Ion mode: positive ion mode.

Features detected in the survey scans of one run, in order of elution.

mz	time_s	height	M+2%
112.957	5	1.3e1	-
145.940	5	2.4e1	-
142.967	6	1.6e1	-
130.010	7	1.0e1	-
143.966	8	2.3e1	-
158.009	8	1.5e1	-
142.968	13	1.3e1	-
143.961	15	1.5e1	-
118.947	15	1.2e1	-
135.949	15	1.1e1	-
115.966	16	1.1e1	-
143.964	17	2.1e1	-
145.933	18	2.5e1	-
135.953	18	1.2e1	-
114.970	19	1.6e1	-
145.961	21	1.3e1	-
135.948	22	1.5e1	-
258.892	22	1.0e1	-
186.967	22	2.3e1	-
112.963	24	1.3e1	-
145.934	26	2.1e1	-
118.947	26	1.3e1	-
130.969	27	3.3e1	-
186.964	28	2.5e1	-
139.028	28	1.0e1	-
143.965	29	2.5e1	-
145.934	30	2.4e1	-
139.964	31	1.1e1	-
118.944	32	1.4e1	-
107.954	32	9.9e0	-
186.959	34	2.1e1	-
158.005	35	1.7e1	-
135.946	36	1.1e1	-
114.975	37	1.1e1	-
158.008	37	1.6e1	-
117.939	38	3.0e1	-
118.942	38	9.9e0	-
258.894	38	1.0e1	-
130.972	39	3.4e1	-
139.974	39	1.1e1	-
146.172	40	3.2e1	-
118.947	40	1.2e1	-
272.948	42	2.4e1	-
100.027	42	5.2e1	-
270.954	42	4.9e1	-
300.910	42	4.2e1	-
117.948	42	4.1e1	-
524.909	42	3.6e1	-
129.026	42	2.6e1	-
152.040	42	2.3e1	-
242.009	42	2.0e1	-
568.850	42	1.2e1	-
269.955	43	5.1e1	-
441.881	43	3.9e1	-
263.941	43	3.8e1	-
123.046	43	3.4e1	-
701.806	43	3.0e1	-
555.865	43	2.9e1	-
133.004	43	2.9e1	-
557.867	43	2.8e1	-
130.020	43	2.5e1	-
156.015	43	1.6e1	-
110.268	43	1.6e1	-
582.897	43	1.4e1	-
215.922	43	5.3e1	-
525.916	43	3.4e1	-
105.005	43	3.4e1	-
115.991	43	2.6e1	-
153.037	43	2.5e1	-
482.856	43	1.9e1	-
302.896	43	1.1e1	-
116.990	44	3.1e1	-
149.959	44	3.2e1	-
232.928	44	1.8e1	-
1552.309	46	4.8e1	-
1376.354	47	4.9e1	-
276.878	47	4.6e1	-
1250.430	47	4.4e1	-
1536.297	47	4.2e1	-
1470.313	47	5.0e1	-
1172.453	47	5.0e1	-
461.780	47	5.0e1	-
1167.450	47	4.9e1	-
1336.384	47	4.1e1	-
1088.498	48	5.1e1	-
1175.459	48	4.8e1	-
1076.483	48	3.7e1	-
1630.238	48	3.5e1	-
116.037	50	3.3e1	-
131.057	51	4.8e1	-
295.121	51	4.1e1	-
320.969	51	2.2e1	-
314.996	52	1.2e1	-
591.048	53	3.1e1	-
249.040	54	4.3e1	-
111.045	55	5.1e1	-
129.057	55	5.0e1	-
106.052	55	2.5e1	-
134.048	56	5.1e1	-
666.186	56	4.8e1	-
1048.325	56	4.7e1	-
1227.379	56	4.6e1	-
360.155	56	3.7e1	-
189.045	56	3.1e1	-
847.297	57	4.7e1	-
115.041	57	4.1e1	-
1054.831	57	3.7e1	-
677.185	57	3.7e1	-
223.065	57	3.6e1	-
867.783	57	2.4e1	-
1080.283	57	5.0e1	-
364.068	57	4.5e1	-
1226.383	57	3.3e1	-
1579.007	57	3.3e1	-
462.183	57	3.3e1	-
1396.448	57	2.4e1	-
708.211	57	2.2e1	-
441.105	58	5.3e1	-
516.191	58	4.2e1	-
366.122	58	3.6e1	-
696.724	58	3.5e1	-
541.643	58	3.3e1	-
514.136	58	3.1e1	-
370.082	58	3.0e1	-
475.185	58	2.6e1	-
713.711	58	2.5e1	-
1407.921	58	2.4e1	-
414.052	58	3.7e1	-
1125.319	58	2.5e1	-
839.140	59	2.5e1	-
293.068	59	2.3e1	-
382.506	59	2.2e1	-
1544.363	59	2.0e1	-
230.999	59	1.1e1	-
553.075	59	1.1e1	-
797.131	59	3.9e1	-
1201.235	59	3.4e1	-
337.092	59	2.1e1	-
161.100	60	1.7e1	-
499.117	60	1.4e1	-
935.121	60	1.0e1	-
859.130	60	4.8e1	-
775.152	60	3.0e1	-
874.095	60	2.6e1	-
433.028	60	2.5e1	-
457.024	60	1.7e1	-
131.051	60	1.2e1	-
397.047	61	3.7e1	-
115.044	61	1.6e1	-
494.011	61	2.0e1	-
592.991	61	1.4e1	-
890.049	61	1.3e1	-
495.019	62	4.4e1	-
279.049	62	3.2e1	-
487.043	62	2.0e1	-
247.046	64	3.0e1	-
158.966	64	1.2e1	-
143.036	64	1.5e1	-
325.042	64	1.5e1	-
230.991	65	1.6e1	-
259.963	65	1.0e1	-
531.066	65	2.0e1	-
322.973	65	1.2e1	-
145.059	66	1.8e1	-
451.048	66	1.3e1	-
205.954	67	2.7e1	-
324.967	67	1.0e1	-
129.021	68	1.4e1	-
433.026	68	1.2e1	-
157.018	68	3.1e1	-
397.050	68	1.6e1	-
139.040	69	2.2e1	-
276.124	70	2.9e1	-
189.045	71	2.0e1	-
219.104	71	1.3e1	-
134.045	72	1.0e1	-
142.971	73	9.6e0	-
277.112	74	3.8e1	-
260.972	74	1.2e1	-
113.969	75	2.3e1	-
152.060	75	2.7e1	-
275.996	75	2.6e1	-
174.080	75	1.5e1	-
147.077	75	1.4e1	-
101.027	76	1.1e1	-
460.206	77	3.7e1	-
130.971	77	2.8e1	-
143.966	77	1.2e1	-
101.022	77	1.2e1	-
115.042	78	2.3e1	-
261.060	78	2.3e1	-
459.217	78	1.4e1	-
217.134	79	3.7e1	-
104.108	79	2.7e1	-
161.096	79	5.0e1	-
124.041	79	2.4e1	-
259.966	79	2.0e1	-
124.045	80	1.4e1	-
495.020	80	1.2e1	-
158.966	82	3.7e1	-
